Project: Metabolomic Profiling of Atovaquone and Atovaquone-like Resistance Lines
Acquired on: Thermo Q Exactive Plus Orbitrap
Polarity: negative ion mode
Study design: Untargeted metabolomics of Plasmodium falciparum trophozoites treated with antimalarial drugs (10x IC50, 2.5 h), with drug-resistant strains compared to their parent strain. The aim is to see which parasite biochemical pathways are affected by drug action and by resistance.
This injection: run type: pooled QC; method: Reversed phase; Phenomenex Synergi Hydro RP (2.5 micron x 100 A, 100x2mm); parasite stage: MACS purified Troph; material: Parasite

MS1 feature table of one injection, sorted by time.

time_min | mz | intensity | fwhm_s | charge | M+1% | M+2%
1.92 | 287.962 | 1.2e5 | 6 | - | - | -
1.92 | 330.123 | 1.2e5 | 6 | 1 | 14 | -
1.92 | 297.095 | 9.1e4 | 4 | - | - | -
1.93 | 306.033 | 2.2e5 | 7 | 1 | 11 | -
1.93 | 244.031 | 1.9e5 | 7 | - | - | -
1.93 | 216.031 | 1.1e5 | 7 | - | - | -
1.93 | 408.125 | 1.1e5 | 7 | - | - | -
1.94 | 394.053 | 9.9e4 | 7 | 1 | 11 | -
1.95 | 169.048 | 2.7e5 | 3 | - | - | -
2.01 | 103.040 | 2.1e5 | 73 | - | - | -
2.03 | 381.009 | 1.0e5 | 38 | - | - | -
2.05 | 132.012 | 3.1e5 | 4 | - | - | -
2.05 | 214.016 | 1.7e5 | 4 | - | - | -
2.08 | 218.006 | 1.5e5 | 40 | - | - | -
2.11 | 217.119 | 6.9e5 | 11 | 1 | 10 | -
2.11 | 341.183 | 2.6e5 | 16 | - | - | -
2.11 | 335.090 | 1.4e5 | 4 | - | - | -
2.13 | 196.074 | 3.5e5 | 5 | 1 | 7 | -
2.16 | 269.081 | 1.1e5 | 13 | 1 | 11 | -
2.20 | 166.051 | 1.3e5 | 15 | 1 | 10 | -
2.21 | 96.970 | 3.1e5 | 16 | - | - | -
2.24 | 500.236 | 3.4e5 | 6 | 1 | 22 | 3
2.24 | 522.218 | 9.1e4 | 7 | 1 | 21 | -
2.28 | 299.006 | 4.7e5 | 38 | 1 | 9 | -
2.28 | 198.932 | 1.7e5 | 38 | - | - | -
2.28 | 178.973 | 1.2e5 | 41 | - | - | -
2.28 | 201.025 | 1.0e5 | 45 | 1 | 17 | -
2.29 | 409.099 | 5.3e5 | 25 | 1 | 13 | 3
2.29 | 234.976 | 4.0e5 | 38 | 1 | 8 | 34
2.29 | 96.970 | 3.5e5 | 5 | - | - | -
2.29 | 169.048 | 3.1e5 | 13 | - | - | -
2.29 | 203.973 | 1.3e5 | 39 | - | - | -
2.29 | 202.987 | 9.3e4 | 25 | - | - | -
2.34 | 308.125 | 2.2e5 | 5 | 1 | 14 | -
2.39 | 390.168 | 9.6e4 | 8 | 1 | 17 | -
2.40 | 312.166 | 2.1e5 | 7 | 1 | 13 | -
2.40 | 430.223 | 1.9e5 | 5 | 1 | 23 | -
2.40 | 374.115 | 1.7e5 | 7 | 1 | 9 | -
2.40 | 505.209 | 1.6e5 | 6 | 1 | 23 | -
2.40 | 310.151 | 1.4e5 | 7 | 1 | 14 | -
2.41 | 261.182 | 4.1e5 | 5 | 1 | 14 | -
2.41 | 270.005 | 3.9e5 | 9 | 1 | 9 | -
2.41 | 436.240 | 3.7e5 | 5 | 1 | 18 | -
2.41 | 365.167 | 3.4e5 | 8 | 1 | 15 | -
2.41 | 228.064 | 2.9e5 | 10 | - | - | -
2.41 | 299.138 | 2.4e5 | 7 | 1 | 13 | -
2.41 | 303.041 | 2.3e5 | 8 | 1 | 10 | -
2.41 | 576.283 | 2.2e5 | 4 | 1 | 29 | -
2.41 | 131.084 | 1.9e5 | 8 | 1 | 9 | -
2.41 | 434.136 | 1.8e5 | 7 | 1 | 24 | -
2.41 | 188.046 | 1.8e5 | 9 | - | - | -
2.41 | 250.046 | 1.3e5 | 10 | - | - | -
2.42 | 288.076 | 5.6e5 | 23 | - | - | -
2.42 | 359.150 | 2.9e5 | 7 | 1 | 15 | -
2.42 | 222.135 | 2.6e5 | 8 | 1 | 10 | -
2.42 | 313.153 | 1.9e5 | 8 | 1 | 13 | -
2.42 | 135.045 | 1.1e5 | 85 | 1 | 9 | -
2.46 | 294.094 | 3.2e5 | 16 | 1 | 11 | -
2.50 | 299.006 | 2.5e5 | 7 | 1 | 8 | -
2.50 | 373.209 | 1.6e5 | 5 | 1 | 18 | -
2.50 | 198.932 | 9.7e4 | 7 | - | - | -
2.51 | 169.048 | 2.2e5 | 9 | 1 | 7 | -
2.51 | 231.135 | 2.0e5 | 5 | 1 | 10 | -
2.54 | 198.075 | 2.0e5 | 16 | 1 | 9 | -
2.54 | 370.080 | 1.2e5 | 16 | - | - | -
2.56 | 130.072 | 2.0e5 | 3 | 1 | 10 | -
2.57 | 333.049 | 2.0e5 | 6 | 1 | 13 | -
2.57 | 434.136 | 1.8e5 | 7 | 1 | 18 | -
2.57 | 281.137 | 1.5e5 | 5 | - | - | -
2.57 | 130.060 | 9.8e4 | 6 | - | - | -
2.58 | 436.240 | 2.6e5 | 5 | 1 | 26 | -
2.58 | 576.283 | 1.7e5 | 5 | 1 | 30 | -
2.58 | 374.115 | 1.2e5 | 7 | - | - | -
2.59 | 299.138 | 1.9e5 | 5 | 1 | 12 | 9
2.59 | 430.223 | 1.8e5 | 5 | 1 | 32 | -
2.59 | 363.062 | 1.7e5 | 9 | 1 | 13 | -
2.59 | 505.209 | 1.2e5 | 5 | 1 | 24 | -
2.59 | 251.161 | 1.0e5 | 8 | - | - | -
2.60 | 131.084 | 2.9e5 | 8 | 1 | 7 | -
2.60 | 222.135 | 2.7e5 | 9 | 1 | 10 | -
2.60 | 359.150 | 2.7e5 | 7 | 1 | 18 | -
2.60 | 415.124 | 1.9e5 | 19 | 1 | 14 | -
2.60 | 310.151 | 1.4e5 | 7 | 1 | 13 | -
2.60 | 192.105 | 1.0e5 | 9 | - | - | -
2.61 | 312.166 | 2.3e5 | 8 | 1 | 13 | -
2.61 | 486.220 | 1.9e5 | 5 | 1 | 28 | -
2.61 | 480.203 | 1.4e5 | 5 | 1 | 25 | -
2.63 | 130.097 | 1.6e5 | 7 | - | - | -
2.63 | 349.117 | 9.7e4 | 7 | 1 | 30 | -
2.64 | 100.934 | 2.5e5 | 89 | - | - | -
2.64 | 536.199 | 1.1e5 | 6 | 1 | 34 | -
2.65 | 276.054 | 6.7e5 | 8 | 1 | 9 | -
2.65 | 399.096 | 1.2e5 | 6 | 1 | 29 | -
2.65 | 238.025 | 1.1e5 | 8 | - | - | -
2.65 | 181.064 | 1.1e5 | 7 | - | - | -
2.65 | 530.182 | 9.2e4 | 6 | 1 | 26 | -
2.66 | 487.252 | 1.7e5 | 6 | 1 | 19 | -
2.67 | 319.984 | 1.9e5 | 10 | 1 | 11 | -
2.67 | 163.040 | 1.1e5 | 8 | - | - | -
2.67 | 409.129 | 1.1e5 | 8 | - | - | -
